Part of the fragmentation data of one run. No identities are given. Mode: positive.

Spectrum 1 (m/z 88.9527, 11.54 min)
* 88.952:100
* 85.942:1
* 75.000:1
* 74.984:7
* 60.985:5
* 59.008:10
* 57.070:13
* 56.942:3

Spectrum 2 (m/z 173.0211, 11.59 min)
* 173.021:100
* 156.888:2
* 154.976:39
* 145.049:4
* 145.020:5
* 144.958:3
* 141.090:9
* 141.039:5
* 140.949:4
* 137.097:7
* 129.956:12
* 127.008:4
* 124.964:8
* 115.075:10
* 95.081:2
* 84.959:14
* 81.065:3
* 56.966:5

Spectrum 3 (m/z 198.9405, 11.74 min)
* 181.009:16
* 168.992:7
* 166.958:14
* 166.943:10
* 157.926:6
* 153.031:8
* 151.002:14
* 144.963:10
* 137.035:13
* 136.987:13
* 135.020:6
* 124.942:8
* 120.987:8
* 110.094:7
* 99.076:7
* 84.960:100
* 81.066:12
* 58.959:12

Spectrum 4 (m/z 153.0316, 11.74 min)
* 153.033:100
* 144.051:4
* 143.971:14
* 136.987:9
* 135.023:23
* 134.957:6
* 124.962:5
* 123.047:5
* 122.973:12
* 121.045:4
* 120.978:39
* 109.111:5
* 104.968:15
* 88.952:20
* 74.035:2

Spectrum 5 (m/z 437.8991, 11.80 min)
* 437.900:100
* 423.223:6
* 409.170:3
* 386.896:3
* 386.866:9
* 380.184:2
* 358.911:3
* 337.374:4
* 331.166:3
* 304.005:4
* 284.143:2
* 276.125:4
* 209.075:3
* 188.105:6
* 133.087:9
* 89.060:3
* 80.054:9
* 67.016:8

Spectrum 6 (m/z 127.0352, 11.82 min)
* 127.036:100
* 109.025:35
* 108.922:2
* 100.948:5
* 95.011:33
* 92.990:5
* 84.956:3
* 79.013:3
* 76.999:5

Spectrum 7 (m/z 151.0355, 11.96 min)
* 151.036:100
* 135.114:3
* 134.997:2
* 133.031:22
* 127.942:9
* 126.972:5
* 121.152:1
* 118.989:17
* 118.967:18
* 118.879:1
* 109.064:3
* 108.932:7
* 107.085:7
* 101.009:5
* 90.978:4
* 86.956:18
* 84.959:20

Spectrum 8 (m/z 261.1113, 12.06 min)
* 261.112:100
* 228.973:8
* 224.911:14
* 224.894:10
* 215.081:8
* 212.962:26
* 211.068:16
* 211.044:8
* 211.005:14
* 203.146:15
* 196.942:11
* 188.894:20
* 185.892:17
* 185.045:8
* 160.932:39
* 154.893:27
* 105.034:34
* 84.961:37

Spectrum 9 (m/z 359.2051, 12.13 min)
* 359.206:100
* 350.405:3
* 342.028:1
* 341.868:1
* 341.001:1
* 334.868:2
* 334.208:1
* 328.106:2
* 327.941:1
* 327.153:1
* 327.119:6
* 327.084:7
* 327.003:1
* 326.936:4
* 325.871:1
* 314.326:2
* 214.914:1
* 109.027:1

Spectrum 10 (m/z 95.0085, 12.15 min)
* 95.009:100
* 92.991:22
* 85.991:17
* 76.997:4
* 75.021:2
* 75.003:12
* 68.980:2
* 64.997:5
* 63.988:7
* 62.984:1

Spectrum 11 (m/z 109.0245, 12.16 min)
* 109.024:100
* 107.009:8
* 100.946:4
* 88.969:8
* 84.959:6
* 79.013:38
* 76.930:3

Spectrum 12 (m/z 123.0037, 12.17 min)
* 123.004:100
* 108.944:10
* 106.977:6
* 95.007:21
* 92.993:19
* 90.979:26
* 90.958:2
* 74.967:1
* 62.981:3

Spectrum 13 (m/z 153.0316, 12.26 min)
* 135.076:14
* 122.967:18
* 121.002:32
* 120.951:10
* 109.942:8
* 109.034:14
* 107.024:17
* 106.988:8
* 105.009:31
* 94.997:8
* 91.033:15
* 90.994:18
* 90.948:25
* 88.953:100
* 84.958:23
* 73.046:15
* 62.982:12
* 59.073:16

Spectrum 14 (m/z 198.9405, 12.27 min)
* 180.915:7
* 167.045:20
* 166.957:12
* 166.941:8
* 159.954:15
* 154.949:8
* 153.942:4
* 150.943:8
* 137.037:14
* 136.983:11
* 124.037:4
* 113.059:5
* 105.030:8
* 100.973:10
* 96.987:7
* 84.959:100

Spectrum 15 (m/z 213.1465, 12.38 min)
* 213.147:100
* 182.932:29
* 180.955:52
* 177.026:12
* 169.959:13
* 153.004:51
* 151.917:10
* 150.943:16
* 150.917:38
* 147.969:26
* 147.020:60
* 135.945:47
* 134.942:24
* 123.011:43
* 84.959:100
* 83.019:17
* 69.070:17
* 58.959:10

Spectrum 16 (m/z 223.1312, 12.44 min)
* 205.120:23
* 204.985:16
* 191.911:22
* 190.929:31
* 190.911:15
* 186.970:31
* 178.963:10
* 176.986:8
* 174.065:21
* 160.958:31
* 158.973:18
* 158.958:11
* 149.024:100
* 146.981:23
* 135.078:7
* 128.965:8
* 84.958:52
* 58.963:30

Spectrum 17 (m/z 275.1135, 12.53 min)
* 266.820:10
* 229.113:74
* 229.085:12
* 228.956:16
* 226.147:10
* 211.003:15
* 199.064:11
* 197.073:11
* 195.070:11
* 194.936:10
* 192.935:10
* 171.069:100
* 170.929:16
* 169.051:10
* 168.869:12
* 156.893:10
* 113.027:49
* 84.956:19

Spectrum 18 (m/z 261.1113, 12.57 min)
* 261.108:100
* 211.119:26
* 210.926:11
* 186.928:15
* 170.958:17
* 157.088:8
* 144.996:8
* 116.066:37
* 83.015:37
* 77.967:13

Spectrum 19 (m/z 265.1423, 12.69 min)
* 265.141:100
* 247.137:18
* 246.888:30
* 232.940:23
* 228.930:30
* 221.049:18
* 216.003:24
* 214.926:15
* 209.080:53
* 200.940:21
* 182.882:25
* 170.924:10
* 142.982:35
* 140.985:25
* 129.007:29
* 95.048:18
* 84.957:37
* 83.008:16

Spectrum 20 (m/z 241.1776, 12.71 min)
* 241.178:100
* 222.965:11
* 209.843:3
* 209.117:21
* 191.857:3
* 190.941:4
* 179.915:8
* 176.981:7
* 174.003:18
* 172.953:3
* 151.007:2
* 133.937:2
* 133.913:12
* 107.041:10
* 91.052:3
* 84.956:6
* 83.009:7

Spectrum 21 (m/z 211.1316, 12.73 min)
* 211.130:100
* 192.937:9
* 191.007:7
* 182.957:8
* 182.919:7
* 178.991:13
* 178.963:26
* 178.907:10
* 155.100:14

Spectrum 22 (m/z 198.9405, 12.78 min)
* 173.117:6
* 166.998:27
* 166.980:6
* 151.000:9
* 150.964:25
* 149.028:6
* 139.003:4
* 136.983:12
* 135.022:6
* 134.943:6
* 128.169:5
* 124.937:22
* 98.987:19
* 88.978:18
* 84.960:100
* 81.069:15
* 71.047:14

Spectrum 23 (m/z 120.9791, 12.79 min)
* 120.978:43
* 111.996:5
* 104.937:6
* 103.035:4
* 103.004:14
* 102.946:7
* 90.931:5
* 88.953:100

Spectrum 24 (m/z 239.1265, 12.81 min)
* 221.039:22
* 206.973:14
* 206.952:24
* 195.082:27
* 192.966:15
* 190.974:20
* 188.944:24
* 162.968:14
* 160.936:13
* 149.079:8
* 132.886:5
* 84.960:18
* 70.979:19
* 59.088:5
* 59.049:100

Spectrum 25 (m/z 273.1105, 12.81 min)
* 236.919:25
* 228.974:33
* 227.110:14
* 224.008:22
* 223.065:18
* 223.020:22
* 222.976:10
* 222.914:49
* 209.051:61
* 208.925:18
* 199.047:11
* 197.065:74
* 196.891:16
* 195.070:64
* 183.014:35
* 167.105:42
* 164.870:23
* 84.959:100

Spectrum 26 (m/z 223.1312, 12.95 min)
* 205.123:28
* 205.060:14
* 204.979:9
* 196.158:7
* 196.131:7
* 196.087:100
* 190.944:35
* 186.971:85
* 180.108:7
* 172.953:75
* 160.958:43
* 158.962:12
* 144.935:8
* 142.985:15
* 88.955:24
* 84.961:45
* 58.958:18
* 57.068:46

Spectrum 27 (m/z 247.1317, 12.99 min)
* 247.130:23
* 229.045:23
* 214.915:33
* 213.920:19
* 202.897:20
* 201.079:20
* 182.962:35
* 170.927:61
* 165.072:19
* 160.991:23
* 158.920:20
* 157.050:35
* 142.983:24
* 140.915:100
* 136.930:17
* 126.968:17
* 107.074:19
* 98.984:24

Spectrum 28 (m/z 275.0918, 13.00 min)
* 243.113:33
* 242.990:48
* 242.937:57
* 239.035:45
* 230.138:40
* 227.878:49
* 212.918:100
* 211.959:37
* 206.924:40
* 200.932:32
* 199.063:42
* 196.969:30
* 179.021:30
* 178.960:30
* 162.934:33
* 154.044:60
* 97.100:46
* 95.085:45

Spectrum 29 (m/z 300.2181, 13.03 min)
* 282.932:10
* 268.901:31
* 250.049:8
* 250.017:44
* 236.972:23
* 233.736:7
* 223.172:13
* 221.902:53
* 199.107:100
* 195.126:52
* 141.056:14
* 107.083:20
* 84.964:24

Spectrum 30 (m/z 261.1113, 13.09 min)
* 261.109:100
* 243.144:2
* 210.999:11
* 208.936:27
* 182.933:11
* 128.985:21
* 120.979:3
* 120.942:38
* 84.961:12

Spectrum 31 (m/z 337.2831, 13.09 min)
* 319.185:10
* 309.060:9
* 305.168:6
* 304.981:10
* 291.052:25
* 290.956:7
* 287.135:7
* 287.049:5
* 263.060:9
* 262.040:7
* 255.198:6
* 254.993:9
* 246.960:9
* 221.013:7
* 180.135:100
* 179.065:12
* 163.108:7
* 105.073:9

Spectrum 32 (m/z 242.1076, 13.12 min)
* 242.111:30
* 198.122:23
* 195.957:14
* 191.942:18
* 182.088:6
* 177.962:7
* 164.073:10
* 84.960:100
* 82.065:12

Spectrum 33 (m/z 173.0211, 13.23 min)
* 160.029:21
* 156.975:26
* 154.973:49
* 144.057:19
* 140.960:26
* 124.965:100
* 108.973:14
* 108.939:79
* 107.106:6
* 107.084:51
* 106.953:29
* 96.959:42
* 85.962:11
* 84.960:79
* 76.930:21
* 69.067:10

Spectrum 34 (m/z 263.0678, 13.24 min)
* 244.971:42
* 231.071:39
* 213.022:23
* 212.945:57
* 198.939:100
* 194.942:25
* 188.942:54
* 186.901:24
* 183.140:28
* 181.016:22
* 180.932:28
* 174.043:40
* 156.892:29
* 154.952:39
* 131.086:22
* 85.102:50
* 84.959:66
* 71.050:38

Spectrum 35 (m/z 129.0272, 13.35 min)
* 109.024:12
* 98.994:4
* 97.003:100
* 85.023:11
* 85.013:16
* 84.960:31
* 83.010:17
* 82.960:18
* 79.014:37
* 68.943:6
* 62.981:17
* 56.941:21

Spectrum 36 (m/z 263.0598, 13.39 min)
* 263.058:14
* 244.999:40
* 225.950:25
* 217.046:15
* 216.896:22
* 202.989:26
* 201.063:26
* 198.941:100
* 197.036:15
* 192.957:20
* 187.955:14
* 186.902:20
* 174.936:17
* 156.891:91
* 146.118:19
* 122.083:18
* 112.897:18
* 84.960:53

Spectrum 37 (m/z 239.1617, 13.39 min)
* 239.162:100
* 206.976:22
* 205.054:10
* 203.906:20
* 196.009:16
* 194.972:29
* 192.966:25
* 188.904:26
* 174.989:11
* 174.951:11
* 174.930:31
* 163.072:28
* 160.937:27
* 116.932:42
* 105.035:51
* 95.088:15
* 88.975:27
* 51.023:21

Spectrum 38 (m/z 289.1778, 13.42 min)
* 289.175:100
* 282.869:24
* 252.910:8
* 227.053:8
* 225.081:30
* 217.048:16
* 214.953:8
* 213.912:31
* 212.916:10
* 211.062:10
* 197.023:28
* 160.116:14
* 139.074:32
* 137.131:25
* 113.026:34
* 109.992:19
* 90.976:54
* 85.065:22

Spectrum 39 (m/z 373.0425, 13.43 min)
* 373.040:100
* 326.982:41
* 326.898:17
* 322.859:13
* 316.897:11
* 310.214:18
* 308.831:45
* 304.960:11
* 295.202:21
* 277.202:40
* 267.144:16
* 263.091:17
* 227.088:12
* 227.059:40
* 224.139:30
* 178.927:26
* 120.049:32
* 109.044:51

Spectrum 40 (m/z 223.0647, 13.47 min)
* 207.034:100
* 205.020:11
* 197.946:6
* 193.105:7
* 191.002:17
* 190.967:7
* 190.939:8
* 186.984:8
* 172.979:8
* 172.956:7
* 146.981:8
* 135.009:8
* 132.954:7
* 126.944:8
* 111.960:8
* 84.958:5
* 57.069:8
* 56.965:6

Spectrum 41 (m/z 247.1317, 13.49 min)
* 247.130:17
* 215.043:14
* 214.916:67
* 201.079:36
* 199.956:27
* 196.986:26
* 183.069:26
* 182.963:57
* 171.924:28
* 170.956:18
* 170.928:63
* 166.979:36
* 140.916:97
* 113.026:26
* 109.014:17
* 96.924:18
* 84.958:100
* 70.066:29

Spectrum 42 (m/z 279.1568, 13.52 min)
* 279.156:72
* 260.945:57
* 233.155:27
* 232.979:100
* 228.947:57
* 214.983:28
* 214.937:60
* 214.917:88
* 202.870:28
* 201.004:54
* 193.131:31
* 189.868:61
* 183.038:24
* 180.040:30
* 122.950:25
* 84.961:86
* 80.947:69
* 71.087:31

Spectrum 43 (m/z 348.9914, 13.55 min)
* 348.994:100
* 321.113:23
* 317.921:53
* 278.049:31
* 269.177:67
* 235.946:67
* 233.118:37
* 231.110:46
* 218.967:32
* 205.076:34
* 196.973:29
* 139.015:35
* 135.119:53
* 132.901:39
* 129.067:34
* 111.116:29
* 71.083:25
* 62.980:23

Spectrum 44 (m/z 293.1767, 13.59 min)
* 293.175:72
* 274.923:23
* 262.004:10
* 261.146:100
* 260.972:31
* 254.891:10
* 249.148:20
* 247.164:31
* 246.992:22
* 244.935:17
* 242.913:11
* 224.930:21
* 213.002:18
* 176.989:13
* 151.061:11
* 87.982:27
* 81.068:25
* 70.977:16

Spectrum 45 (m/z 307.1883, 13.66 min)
* 307.189:100
* 289.901:8
* 289.038:7
* 243.060:5
* 242.918:9
* 233.011:5
* 224.971:4
* 219.088:11
* 204.045:3
* 203.034:4
* 198.083:4
* 198.068:10
* 196.939:6
* 173.096:7
* 168.886:9
* 97.064:4
* 88.981:5
* 84.960:12

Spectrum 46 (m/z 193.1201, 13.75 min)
* 193.121:100
* 161.022:6
* 148.990:2
* 146.980:1
* 134.038:1

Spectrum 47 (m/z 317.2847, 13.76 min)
* 317.286:100
* 308.717:1
* 300.180:1
* 299.932:1
* 299.150:1
* 299.036:1
* 294.019:4
* 285.863:2
* 284.946:2
* 283.891:3
* 283.075:2
* 281.262:1
* 280.931:2
* 272.221:2
* 257.166:1
* 256.263:1
* 255.170:1
* 241.138:1

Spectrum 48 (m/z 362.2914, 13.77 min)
* 362.291:100
* 344.295:16
* 344.162:6
* 330.173:5
* 321.873:13
* 318.279:4
* 298.900:4
* 298.105:5
* 291.034:8
* 285.205:5
* 284.995:11
* 282.260:56
* 274.272:5
* 270.169:8
* 257.893:7
* 256.263:29
* 109.064:4
* 86.094:5

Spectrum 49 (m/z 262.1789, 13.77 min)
* 262.179:100
* 245.947:7
* 245.052:10
* 243.971:4
* 239.126:2
* 231.123:1
* 230.966:6
* 230.889:17
* 230.078:1
* 230.030:12
* 229.995:11
* 227.037:11
* 198.940:5
* 182.999:5

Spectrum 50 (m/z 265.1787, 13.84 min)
* 265.178:100
* 255.943:5
* 247.129:1
* 233.029:1
* 232.980:4
* 232.959:4
* 232.888:8
* 219.003:1
* 218.970:2
* 205.148:1
* 205.121:8
* 130.080:2

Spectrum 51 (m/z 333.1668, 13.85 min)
* 333.168:100
* 316.947:2
* 284.955:5
* 281.054:4
* 277.105:6
* 276.100:3
* 269.141:5
* 269.124:6
* 256.995:12
* 241.023:2
* 238.874:3
* 237.115:2
* 218.147:3
* 166.171:7
* 154.949:4
* 135.083:5
* 127.005:5
* 84.959:5

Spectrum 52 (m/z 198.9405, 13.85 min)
* 181.064:26
* 180.975:11
* 166.997:11
* 166.939:21
* 160.990:17
* 154.948:7
* 137.034:29
* 136.990:15
* 136.916:9
* 135.018:29
* 134.941:16
* 124.937:17
* 109.026:8
* 84.959:100
* 83.084:26
* 74.932:19
* 67.053:11
* 55.053:12

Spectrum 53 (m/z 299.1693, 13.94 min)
* 283.104:12
* 283.067:100
* 283.008:7
* 282.974:69
* 281.210:14
* 280.978:51
* 278.982:25
* 267.231:52
* 267.126:25
* 266.959:67
* 266.927:44
* 264.129:21
* 263.204:25
* 252.959:19
* 252.159:58
* 248.946:21
* 239.158:27
* 83.087:46

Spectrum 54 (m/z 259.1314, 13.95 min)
* 241.194:4
* 227.042:9
* 226.982:6
* 217.154:5
* 208.943:19
* 204.119:7
* 197.032:16
* 194.937:19
* 180.965:19
* 175.086:5
* 165.875:13
* 127.036:13
* 98.932:8
* 84.960:100
* 70.980:11

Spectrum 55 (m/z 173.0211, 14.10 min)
* 154.977:80
* 145.943:69
* 140.955:56
* 127.010:62
* 126.968:49
* 122.958:47
* 118.964:31
* 109.064:35
* 105.008:68
* 100.923:38
* 99.079:43
* 95.085:47
* 84.958:78
* 81.948:52
* 72.081:100
* 67.053:47
* 58.962:82
* 56.965:56

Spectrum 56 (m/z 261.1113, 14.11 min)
* 261.115:100
* 242.920:21
* 240.919:15
* 229.116:18
* 229.035:15
* 214.919:16
* 211.928:18
* 210.993:25
* 210.961:45
* 210.932:14
* 197.085:31
* 193.011:13
* 183.067:22
* 183.043:36
* 182.937:24
* 180.994:47
* 110.102:30
* 88.978:48

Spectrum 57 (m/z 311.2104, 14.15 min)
* 301.936:10
* 296.994:6
* 294.057:5
* 293.984:15
* 293.218:17
* 293.178:20
* 293.008:10
* 279.055:100
* 278.977:41
* 278.909:6
* 264.930:12
* 246.958:8
* 197.096:19
* 136.045:17
* 135.082:7
* 91.056:15
* 83.049:13
* 69.069:11

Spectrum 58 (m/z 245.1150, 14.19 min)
* 245.113:100
* 234.772:7
* 226.907:34
* 208.923:9
* 198.910:7
* 183.011:27
* 180.955:22
* 180.901:69
* 169.217:8
* 154.900:13
* 151.002:19
* 138.917:22
* 119.045:33
* 105.030:21
* 87.042:38
* 84.960:49

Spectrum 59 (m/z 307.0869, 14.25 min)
* 251.023:53
* 210.913:5
* 205.016:31
* 163.072:4
* 160.990:100
* 116.999:5
* 84.959:12

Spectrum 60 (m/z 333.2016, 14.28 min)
* 333.204:100
* 316.131:11
* 316.070:4
* 315.215:2
* 315.118:3
* 314.975:2
* 302.133:2
* 302.082:4
* 301.178:4
* 301.135:10
* 301.001:2
* 300.972:3
* 300.938:2
* 283.277:2
* 269.106:2
* 256.905:3
* 150.061:6
* 149.062:4

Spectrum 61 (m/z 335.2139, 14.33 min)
* 317.208:100
* 303.139:21
* 289.216:35
* 289.179:19
* 287.270:21
* 285.031:22
* 284.882:20
* 273.221:52
* 270.906:30
* 258.997:31
* 248.205:29
* 247.203:46
* 246.958:47
* 215.082:21
* 127.004:21
* 99.085:23
* 98.101:33
* 90.976:27

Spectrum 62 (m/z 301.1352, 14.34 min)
* 295.096:10
* 269.181:7
* 266.218:9
* 264.950:13
* 259.881:9
* 255.127:12
* 249.890:12
* 241.086:8
* 237.117:7
* 227.078:9
* 218.880:11
* 213.093:12
* 186.898:7
* 127.007:100
* 111.114:20
* 111.043:9
* 84.960:14
* 71.085:10

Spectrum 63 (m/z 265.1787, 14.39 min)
* 265.180:100
* 247.755:2
* 247.173:3
* 246.998:3
* 246.943:5
* 241.210:1
* 239.217:1
* 233.098:1
* 233.020:7
* 232.966:6
* 219.939:1
* 215.918:3
* 209.065:3
* 202.966:2
* 202.143:2
* 202.127:7
* 175.008:3
* 153.012:6

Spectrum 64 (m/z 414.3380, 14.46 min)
* 394.962:16
* 371.991:23
* 369.384:37
* 368.178:19
* 352.297:15
* 333.003:28
* 332.958:41
* 321.951:15
* 311.024:33
* 302.146:100
* 268.871:15
* 267.124:34
* 260.140:16
* 171.004:24
* 156.044:43
* 124.084:19
* 119.084:25
* 97.100:16

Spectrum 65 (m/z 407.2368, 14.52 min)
* 407.238:100
* 375.215:40
* 375.159:30
* 347.220:52
* 329.950:36
* 319.967:23
* 314.995:37
* 314.880:46
* 312.196:32
* 304.216:31
* 303.217:88
* 292.980:42
* 267.121:55
* 227.927:24
* 212.989:33
* 131.054:26
* 95.086:80
* 69.071:32

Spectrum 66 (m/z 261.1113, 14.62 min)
* 261.111:100
* 237.113:6
* 229.119:9
* 228.978:10
* 225.129:21
* 221.060:40
* 213.021:13
* 197.088:7
* 196.940:9
* 195.008:26
* 192.956:9
* 183.070:28
* 170.944:11
* 156.107:10
* 123.119:26
* 75.026:21
* 71.083:20
* 58.960:11

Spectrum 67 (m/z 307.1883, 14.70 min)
* 307.190:100
* 275.193:9
* 275.159:22
* 257.903:14
* 256.127:15
* 251.021:19
* 245.102:10
* 243.897:11
* 239.958:24
* 231.008:13
* 223.089:8
* 163.042:11
* 154.983:11
* 147.009:7
* 143.016:15
* 119.083:9
* 58.961:10
* 57.069:13

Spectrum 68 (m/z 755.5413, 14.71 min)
* 755.540:100
* 753.588:6
* 739.749:1
* 738.220:4
* 723.254:1
* 697.442:1
* 676.833:1
* 654.811:1
* 654.721:3
* 625.294:1
* 571.466:1
* 559.778:5
* 447.295:1
* 146.985:4

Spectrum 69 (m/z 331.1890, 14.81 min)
* 331.189:100
* 292.920:8
* 280.930:9
* 269.140:5
* 267.080:10
* 266.954:9
* 228.988:8
* 188.947:15
* 177.162:6
* 176.989:8
* 163.107:10
* 137.097:20
* 103.059:20
* 88.058:7
* 88.045:23
* 84.960:7
* 81.068:10
* 57.070:10

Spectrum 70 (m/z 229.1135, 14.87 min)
* 211.918:8
* 197.085:100
* 196.974:10
* 182.966:11
* 178.939:20
* 176.153:18
* 151.115:12
* 148.934:13
* 134.968:13
* 134.102:13
* 125.067:16
* 123.055:10
* 112.130:10
* 96.088:31
* 84.962:15
* 83.085:30
* 70.070:9
* 67.052:8

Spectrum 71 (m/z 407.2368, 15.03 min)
* 407.237:100
* 389.231:48
* 387.114:32
* 375.248:19
* 343.149:40
* 341.874:20
* 328.949:27
* 305.239:22
* 303.215:99
* 295.102:21
* 270.918:39
* 256.000:39
* 241.753:19
* 210.966:19
* 210.086:25
* 186.988:24
* 133.068:69
* 80.048:37

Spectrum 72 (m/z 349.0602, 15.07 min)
* 349.065:100
* 317.169:31
* 317.147:28
* 291.193:35
* 289.216:27
* 289.085:40
* 285.136:12
* 270.940:12
* 266.949:12
* 254.963:25
* 214.918:16
* 207.139:9
* 189.125:38
* 180.977:25
* 149.023:40
* 117.986:16
* 80.052:48
* 71.084:13

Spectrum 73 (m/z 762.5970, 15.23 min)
* 762.596:13
* 185.076:12
* 184.074:100
* 86.096:7

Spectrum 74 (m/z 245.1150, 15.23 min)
* 228.776:17
* 226.902:27
* 212.998:96
* 212.975:51
* 184.865:16
* 183.015:38
* 182.135:12
* 181.109:67
* 165.129:85
* 150.135:31
* 138.928:7
* 138.917:25
* 136.120:100
* 122.990:14
* 58.072:32

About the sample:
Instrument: 6545 Q-TOF LC/MS
Sample: run type: blank
Dataset: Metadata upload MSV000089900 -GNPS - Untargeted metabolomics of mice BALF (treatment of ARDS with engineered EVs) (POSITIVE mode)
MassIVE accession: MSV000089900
